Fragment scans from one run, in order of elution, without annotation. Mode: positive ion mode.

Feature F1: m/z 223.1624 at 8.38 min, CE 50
m/z	int
199.997	0.15
194.991	0.20
178.123	0.14
176.980	0.60
163.039	0.37
153.980	0.16
149.099	0.15
149.023	0.28
145.142	0.11
135.044	0.65
121.068	0.26
119.049	1.00
118.042	0.21
107.053	0.20
93.037	0.54
91.055	0.81
79.022	0.11
76.945	0.12
75.027	0.22
59.074	0.15
58.066	0.96
50.907	0.11

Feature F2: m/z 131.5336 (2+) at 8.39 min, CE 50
m/z	int
222.672	0.06
222.662	0.06
222.649	0.06
214.169	0.04
214.159	0.05
177.627	0.04
166.125	0.04
150.014	0.08
149.940	0.06
148.977	0.07
145.035	0.08
125.961	0.17
122.019	1.00
107.951	0.14
99.004	0.62
97.008	0.22
91.055	0.04
90.904	0.20
89.940	0.14
78.998	0.05
74.069	0.04
71.930	0.08

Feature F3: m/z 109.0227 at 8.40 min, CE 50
m/z	int
95.012	0.21
86.007	1.00
85.007	0.51
80.027	0.12
77.002	0.10
67.055	0.19

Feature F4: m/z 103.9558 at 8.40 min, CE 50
m/z	int
97.008	0.20
94.092	0.06
90.020	0.23
89.022	0.05
86.864	0.06
81.015	0.22
80.016	0.11
62.930	1.00
60.958	0.32
58.962	0.10
58.066	0.88
50.067	0.05

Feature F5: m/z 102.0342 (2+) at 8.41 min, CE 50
m/z	int
138.869	0.02
104.813	0.02
99.531	0.06
97.029	0.06
97.008	0.03
90.526	0.08
88.024	0.69
86.015	0.02
84.977	0.02
79.018	0.82
78.998	0.03
76.516	0.17
70.013	0.11
67.511	0.28
60.987	0.03
60.958	0.03
59.061	0.07
58.505	0.07
58.024	0.02
56.966	1.00
54.620	0.02
54.419	0.02

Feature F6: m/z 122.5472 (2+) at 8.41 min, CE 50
m/z	int
242.973	0.12
222.763	0.13
219.210	0.36
219.196	0.57
181.724	0.11
168.513	0.10
151.943	0.10
139.334	0.11
130.879	0.12
118.035	0.29
100.025	1.00
96.292	0.12
82.014	0.35
75.653	0.10
73.995	0.10
71.804	0.09
63.079	0.10
56.248	0.10
50.434	0.09

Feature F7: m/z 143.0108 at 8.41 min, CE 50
m/z	int
137.998	0.09
131.974	0.18
127.018	0.04
120.024	1.00
119.988	0.07
118.967	0.29
113.964	0.36
102.014	0.04
97.008	0.40
96.053	0.04
90.948	0.11
88.933	0.03
78.998	0.10
72.938	0.22
60.958	0.09
60.951	0.05
59.931	0.07
56.943	0.17

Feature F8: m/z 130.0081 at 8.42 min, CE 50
m/z	int
130.008	0.01
125.003	0.03
122.019	0.01
120.024	0.27
102.013	0.02
99.012	0.02
97.008	1.00
88.953	0.06
78.998	0.18
60.987	0.02
57.050	0.01
55.935	0.03

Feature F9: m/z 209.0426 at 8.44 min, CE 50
m/z	int
195.974	0.02
184.970	0.01
174.985	0.03
149.060	0.07
143.997	0.04
125.986	0.04
120.981	0.03
117.960	0.03
107.050	0.01
102.971	0.17
85.964	0.01
84.960	1.00
73.992	0.02
57.071	0.17
56.966	0.03

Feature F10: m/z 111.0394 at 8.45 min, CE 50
m/z	int
97.010	0.09
96.010	0.18
90.948	0.02
88.005	0.09
87.005	1.00
77.999	0.06
72.938	0.01

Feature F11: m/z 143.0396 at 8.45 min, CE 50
m/z	int
143.039	0.07
137.998	0.09
136.953	0.03
131.974	0.11
120.024	1.00
119.987	0.06
118.968	0.22
115.891	0.05
113.977	0.03
113.964	0.25
97.008	0.41
90.948	0.07
79.076	0.04
78.998	0.05
72.938	0.21
60.958	0.08
60.018	0.04
59.931	0.07
56.943	0.16

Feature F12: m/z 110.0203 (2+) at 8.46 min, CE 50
m/z	int
131.974	0.11
113.964	0.26
111.969	0.01
110.020	0.01
98.512	0.15
96.010	0.19
89.507	0.01
87.005	1.00
86.506	0.03
86.007	0.06
77.999	0.07
66.492	0.01

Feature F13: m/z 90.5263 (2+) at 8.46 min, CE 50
m/z	int
164.127	0.16
141.720	0.17
135.490	0.19
131.974	0.19
129.544	0.18
128.126	0.18
112.353	0.16
88.024	0.23
87.004	0.27
85.166	0.19
84.166	0.16
79.018	0.41
72.081	0.56
70.947	0.18
67.511	0.29
65.929	0.18
60.724	0.19
56.966	1.00
54.340	0.18

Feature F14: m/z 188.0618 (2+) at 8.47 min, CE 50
m/z	int
273.632	0.03
273.022	0.06
255.011	0.08
250.006	1.00
231.995	0.79
221.498	0.14
213.984	0.08
149.787	0.03
146.962	0.04
144.983	0.04
140.951	0.04
134.512	0.04
128.951	0.04
125.507	0.03
119.975	0.05
118.968	0.04
118.943	0.06
90.948	0.08
88.022	0.06
73.992	0.04
57.071	0.33
55.935	0.11

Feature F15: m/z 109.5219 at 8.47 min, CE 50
m/z	int
96.010	0.21
95.012	0.05
87.005	1.00
86.961	0.02
86.007	0.25
81.070	0.02
77.999	0.06
67.055	0.02

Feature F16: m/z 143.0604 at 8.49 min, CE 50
m/z	int
137.998	0.06
131.974	0.16
129.950	0.03
127.019	0.05
120.024	1.00
119.988	0.05
118.968	0.32
113.964	0.25
105.048	0.04
97.008	0.41
90.948	0.15
78.998	0.08
72.938	0.23
60.958	0.06
60.951	0.06
59.931	0.10
56.943	0.18
55.020	0.04

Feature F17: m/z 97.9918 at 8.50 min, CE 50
m/z	int
56.966	1.00
56.943	0.01
56.050	0.01

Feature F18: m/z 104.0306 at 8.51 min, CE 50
m/z	int
97.008	0.24
90.020	0.12
81.015	0.24
62.930	1.00
61.040	0.08
60.958	0.23
60.082	0.09
60.045	0.09
59.962	0.07
58.066	0.95

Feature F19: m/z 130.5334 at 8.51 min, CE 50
m/z	int
125.961	0.01
125.003	0.02
120.024	0.24
102.013	0.03
97.008	1.00
88.953	0.04
78.998	0.14
60.987	0.03

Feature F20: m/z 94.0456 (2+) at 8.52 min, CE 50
m/z	int
118.035	0.02
100.025	0.04
94.046	0.02
91.543	0.03
89.040	0.01
82.538	0.20
82.014	0.01
80.035	0.36
71.530	0.01
71.030	1.00
62.025	0.04

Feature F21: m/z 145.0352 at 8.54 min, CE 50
m/z	int
122.019	0.13
121.966	1.00
103.956	0.05
97.008	0.02
62.930	0.38

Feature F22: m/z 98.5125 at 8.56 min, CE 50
m/z	int
87.004	0.01
56.966	1.00

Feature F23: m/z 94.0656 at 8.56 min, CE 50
m/z	int
94.066	0.24
80.035	0.27
71.030	1.00
62.024	0.06

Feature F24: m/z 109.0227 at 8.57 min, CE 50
m/z	int
95.012	0.27
86.007	1.00
85.007	0.47
81.070	0.13
81.068	0.08
67.055	0.17
51.058	0.07

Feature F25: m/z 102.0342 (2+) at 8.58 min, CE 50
m/z	int
104.261	0.02
99.532	0.05
97.029	0.03
97.008	0.04
90.526	0.06
88.024	0.67
79.018	0.95
76.516	0.15
75.884	0.02
74.061	0.02
71.431	0.02
70.013	0.13
68.505	0.02
67.511	0.27
65.595	0.02
60.958	0.02
59.061	0.09
58.505	0.15
58.296	0.02
56.966	1.00
55.614	0.02
55.055	0.02

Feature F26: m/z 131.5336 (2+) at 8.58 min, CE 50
m/z	int
217.392	0.47
217.379	0.07
160.848	0.04
150.014	0.06
148.977	0.10
145.035	0.07
144.515	0.04
129.614	0.05
125.961	0.16
122.019	1.00
121.027	0.05
107.951	0.13
99.004	0.60
97.008	0.25
90.904	0.19
89.940	0.14
80.993	0.04
76.061	0.04
71.930	0.10
70.163	0.04
68.509	0.04
50.362	0.04

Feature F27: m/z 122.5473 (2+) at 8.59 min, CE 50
m/z	int
220.751	0.63
220.737	0.39
190.053	0.16
131.258	0.15
120.608	0.15
118.035	0.46
104.785	0.13
100.025	1.00
90.221	0.16
89.195	0.18
88.024	0.16
85.658	0.13
82.014	0.33
79.072	0.14
72.628	0.12
61.321	0.13
53.621	0.15
50.571	0.14

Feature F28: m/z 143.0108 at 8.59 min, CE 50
m/z	int
137.998	0.05
131.974	0.12
128.062	0.04
127.019	0.04
120.024	1.00
119.988	0.04
118.967	0.21
117.982	0.03
113.964	0.28
97.008	0.42
95.050	0.04
90.948	0.13
78.998	0.10
72.938	0.25
64.942	0.03
60.958	0.07
60.951	0.06
59.931	0.07
56.943	0.17
56.942	0.04

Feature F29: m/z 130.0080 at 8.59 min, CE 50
m/z	int
130.005	0.01
125.003	0.03
120.024	0.22
106.963	0.01
102.013	0.02
97.008	1.00
88.953	0.04
88.908	0.01
78.998	0.14
60.987	0.02
58.982	0.01
55.935	0.03

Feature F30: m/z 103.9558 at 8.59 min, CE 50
m/z	int
97.008	0.21
90.020	0.20
89.022	0.12
86.061	0.07
81.015	0.26
80.016	0.12
70.879	0.07
62.930	1.00
60.958	0.35
60.082	0.10
60.045	0.14
58.962	0.14
58.905	0.06
58.066	0.93
56.966	0.08

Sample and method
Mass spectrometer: Thermo Q Exactive HF hybrid Orbitrap
Run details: run type: pooled QC; material: Phytoplankton
Study: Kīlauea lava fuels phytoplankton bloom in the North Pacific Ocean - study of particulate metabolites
